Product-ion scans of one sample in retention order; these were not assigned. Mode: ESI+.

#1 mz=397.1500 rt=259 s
110.9003 (19), 115.0254 (20), 156.8788 (22), 158.0591 (21), 158.1205 (18), 159.0630 (34), 319.1314 (43), 323.1269 (36), 333.1092 (37), 337.1417 (44), 351.1588 (37), 361.1251 (28), 365.1379 (97), 365.1732 (100), 369.1426 (20), 370.7865 (32), 379.1368 (61), 379.1947 (79)

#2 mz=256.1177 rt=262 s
136.0307 (10), 160.0312 (19), 174.0475 (8), 184.0307 (20), 188.0246 (16), 192.0651 (14), 196.0313 (10), 198.0468 (8), 208.0302 (29), 212.0252 (26), 220.0305 (16), 224.0913 (100), 226.0406 (30), 228.1045 (8), 230.0358 (9), 236.0251 (38), 240.0207 (21), 254.0374 (9)

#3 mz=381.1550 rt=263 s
59.9691 (4), 61.0613 (4), 61.0927 (4), 167.9496 (4), 169.0398 (5), 198.7975 (4), 283.1696 (4), 307.1384 (4), 321.1459 (12), 349.1452 (20), 349.1786 (23), 355.8488 (4), 363.1582 (11), 363.1940 (7), 363.2297 (4), 368.4452 (5), 381.1590 (100)

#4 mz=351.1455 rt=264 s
62.9557 (18), 137.0595 (17), 185.1020 (17), 194.7718 (18), 215.2605 (17), 230.2363 (20), 238.1077 (21), 256.8034 (17), 277.1206 (18), 291.1346 (51), 291.1665 (19), 301.1175 (28), 315.1548 (17), 319.1287 (72), 319.1650 (100), 321.1936 (19), 333.1457 (30), 333.1850 (37)

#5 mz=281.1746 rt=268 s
203.0698 (2), 203.1064 (3), 217.1223 (3), 221.0766 (5), 221.0950 (4), 221.1321 (5), 235.0938 (3), 235.1132 (3), 235.1334 (3), 236.1285 (3), 239.1071 (3), 249.0932 (4), 249.1253 (5), 253.0828 (4), 253.1205 (7), 263.1057 (4), 263.1398 (4), 281.1736 (100)

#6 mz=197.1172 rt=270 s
99.0232 (6), 115.0537 (8), 123.0234 (7), 139.0538 (13), 143.0491 (8), 149.0391 (6), 153.0331 (10), 163.0538 (42), 167.0485 (12), 169.0637 (8), 169.1016 (7), 173.0382 (31), 177.0329 (26), 185.0382 (72), 185.0606 (7), 187.0538 (100), 191.0488 (80), 195.0450 (5)

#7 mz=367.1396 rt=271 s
61.0405 (3), 72.0564 (3), 115.0747 (3), 121.9863 (3), 265.0106 (4), 293.1504 (3), 303.1335 (6), 307.1306 (6), 307.1675 (5), 335.1244 (20), 335.1606 (10), 349.2146 (5), 367.1412 (100)

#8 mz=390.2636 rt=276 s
290.2099 (2), 330.1372 (1), 358.1306 (1), 360.2531 (3), 390.2655 (100)

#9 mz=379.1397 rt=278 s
158.0596 (13), 159.0629 (11), 220.0741 (1), 221.0771 (1), 236.1649 (1), 319.1302 (3), 319.1663 (1), 333.1332 (1), 335.0222 (1), 346.1060 (1), 347.1165 (6), 347.1630 (4), 349.0909 (2), 361.1299 (6), 361.1759 (2), 361.2147 (1), 364.1143 (2), 379.1395 (100)

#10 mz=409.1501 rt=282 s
73.0384 (21), 95.1117 (24), 139.0580 (23), 152.9744 (21), 194.8384 (20), 224.2225 (22), 230.1216 (22), 256.0234 (21), 277.0171 (23), 292.1561 (41), 330.2250 (29), 335.1634 (25), 341.8772 (20), 349.1411 (44), 349.1774 (47), 377.1572 (100), 391.1431 (20), 391.1902 (32)

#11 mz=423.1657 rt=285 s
74.0866 (3), 152.0585 (4), 168.1039 (4), 257.1674 (4), 263.1279 (4), 304.1135 (4), 318.3139 (4), 323.6838 (3), 363.1577 (8), 366.3829 (4), 377.1700 (4), 391.1522 (15), 391.1900 (9), 405.2042 (8), 409.9622 (4), 423.1618 (100)

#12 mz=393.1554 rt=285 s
76.0544 (2), 102.9308 (2), 109.1029 (3), 111.9513 (2), 117.8930 (2), 120.9413 (3), 130.0347 (3), 166.8063 (3), 333.1445 (7), 333.1823 (4), 361.1406 (9), 361.1773 (11), 375.1535 (5), 375.1921 (6), 384.0004 (4), 393.1569 (100)

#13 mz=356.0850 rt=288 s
108.1402 (19), 152.0005 (19), 158.0721 (100), 159.0812 (48), 184.7832 (19), 196.1335 (53), 198.7779 (19), 228.7378 (20), 236.9922 (50), 252.8428 (22), 259.7415 (18), 264.9849 (30), 277.9270 (21), 282.1712 (32), 296.1353 (20), 297.0147 (34), 324.1437 (37), 328.1557 (22)

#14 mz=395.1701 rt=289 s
58.8873 (3), 93.0996 (3), 151.9125 (3), 156.0384 (3), 177.0567 (4), 189.0642 (3), 199.1356 (15), 335.1292 (5), 335.1646 (8), 363.1563 (17), 363.1938 (10), 377.1730 (6), 377.2481 (6), 384.0017 (11), 385.0009 (4), 395.1705 (100)

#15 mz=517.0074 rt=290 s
60.0398 (46), 68.8821 (42), 81.0033 (44), 95.0016 (45), 101.0590 (46), 146.1680 (51), 180.0663 (44), 199.0762 (50), 236.1488 (80), 387.7687 (59), 431.1656 (59), 484.2017 (100), 485.1966 (54)

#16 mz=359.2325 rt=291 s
107.0851 (4), 122.0960 (3), 133.1008 (2), 135.0801 (6), 136.1111 (2), 149.0956 (2), 160.1116 (2), 161.0952 (5), 164.1067 (5), 178.1218 (2), 196.1324 (2), 205.1330 (18), 208.1323 (2), 299.1016 (2), 312.1949 (3), 341.2207 (4), 342.2091 (3), 359.2347 (100)

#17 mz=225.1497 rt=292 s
177.0694 (15), 197.0958 (9), 200.0622 (8), 201.0700 (15), 205.0647 (62), 213.0699 (13), 219.0802 (100)

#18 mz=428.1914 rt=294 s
87.9266 (22), 123.1165 (24), 145.0453 (22), 183.8391 (25), 191.0096 (23), 194.8776 (22), 235.0769 (41), 244.0974 (26), 354.1872 (100), 384.1407 (64), 396.1185 (35), 396.1568 (30), 410.1696 (48), 410.2243 (44), 425.1134 (23)

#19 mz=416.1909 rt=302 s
64.9594 (48), 86.8682 (49), 107.9762 (46), 116.0718 (53), 124.1114 (45), 192.1396 (91), 193.1224 (84), 216.7517 (48), 231.8148 (53), 245.1016 (46), 326.0016 (46), 384.1099 (53), 384.1534 (100), 387.0398 (57), 398.1635 (69), 403.7970 (54), 407.9973 (59), 413.1947 (55)

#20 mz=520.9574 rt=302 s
50.9955 (48), 57.9060 (51), 67.9662 (47), 90.9250 (51), 168.1369 (60), 214.0324 (51), 240.2325 (50), 270.0879 (54), 358.1499 (50), 365.1708 (100), 460.1540 (52), 476.2397 (54)

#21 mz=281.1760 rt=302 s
221.0950 (1), 253.0859 (1), 253.1223 (1), 257.0374 (1), 263.1633 (10), 281.1738 (100)

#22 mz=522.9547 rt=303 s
58.0292 (30), 78.0254 (29), 110.0961 (36), 130.9869 (30), 158.1268 (30), 174.1045 (30), 192.8875 (29), 218.8911 (30), 231.8944 (29), 298.1517 (100), 317.1500 (62), 352.7767 (31), 360.1469 (29), 361.0966 (33), 372.2033 (31), 456.7627 (36), 473.4367 (34), 500.5022 (34)

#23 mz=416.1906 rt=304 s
54.9337 (36), 73.9358 (37), 78.0403 (38), 83.9726 (40), 92.0399 (37), 100.9218 (40), 128.9648 (62), 277.0275 (45), 300.1244 (43), 352.9283 (42), 384.1562 (100), 398.2394 (66)

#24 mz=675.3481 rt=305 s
54.9386 (1), 75.0375 (4), 176.1064 (19), 177.1098 (4), 206.1171 (2), 479.4177 (2), 536.8514 (2), 599.0908 (3), 601.3447 (18), 602.3500 (19), 603.3562 (3), 675.3467 (100)

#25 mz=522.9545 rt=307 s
54.9367 (46), 55.0821 (47), 58.0295 (62), 60.0237 (42), 71.0432 (50), 73.9733 (49), 92.9346 (47), 94.8642 (49), 103.8571 (52), 106.9703 (51), 131.0846 (80), 295.8984 (55), 469.6873 (71), 471.6700 (57), 490.1797 (100), 491.2033 (85)

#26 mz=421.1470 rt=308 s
219.1124 (1), 370.2579 (1), 389.1350 (1), 389.1723 (2), 389.2096 (1), 393.1495 (1), 421.1449 (100)

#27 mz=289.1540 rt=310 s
215.1055 (4), 228.0879 (3), 229.0957 (7), 229.1199 (3), 231.0212 (3), 233.1162 (9), 242.1033 (6), 257.0907 (3), 257.1280 (49), 261.0894 (4), 261.1287 (7), 265.0065 (5), 271.1676 (9), 273.0315 (4), 277.0028 (3), 279.0214 (22), 283.0155 (4), 289.1532 (100)

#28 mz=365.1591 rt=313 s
88.8956 (4), 113.9216 (4), 120.0178 (5), 127.1259 (4), 152.0678 (4), 170.0941 (5), 246.8841 (5), 305.1516 (10), 333.1447 (15), 333.1860 (8), 337.1437 (5), 347.1561 (9), 365.1551 (100)

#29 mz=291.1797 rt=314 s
176.1075 (34), 231.0652 (36), 231.1154 (59), 245.1182 (37), 249.0920 (36), 259.1086 (54), 263.0713 (33), 263.1075 (76), 263.1430 (75), 267.0222 (42), 271.0174 (71), 273.0898 (36), 273.1242 (83), 277.1189 (36), 279.0241 (32), 281.0387 (100), 285.0343 (47), 289.0282 (66)

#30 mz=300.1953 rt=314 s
226.1578 (1), 282.1851 (1), 300.1950 (100)

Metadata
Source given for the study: environmental samples
Mass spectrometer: LTQ Orbitrap Elite
Extract: PPL solid-phase extraction
Setting: coastal pier, diel sampling
Material: seawater dissolved organic matter
Method: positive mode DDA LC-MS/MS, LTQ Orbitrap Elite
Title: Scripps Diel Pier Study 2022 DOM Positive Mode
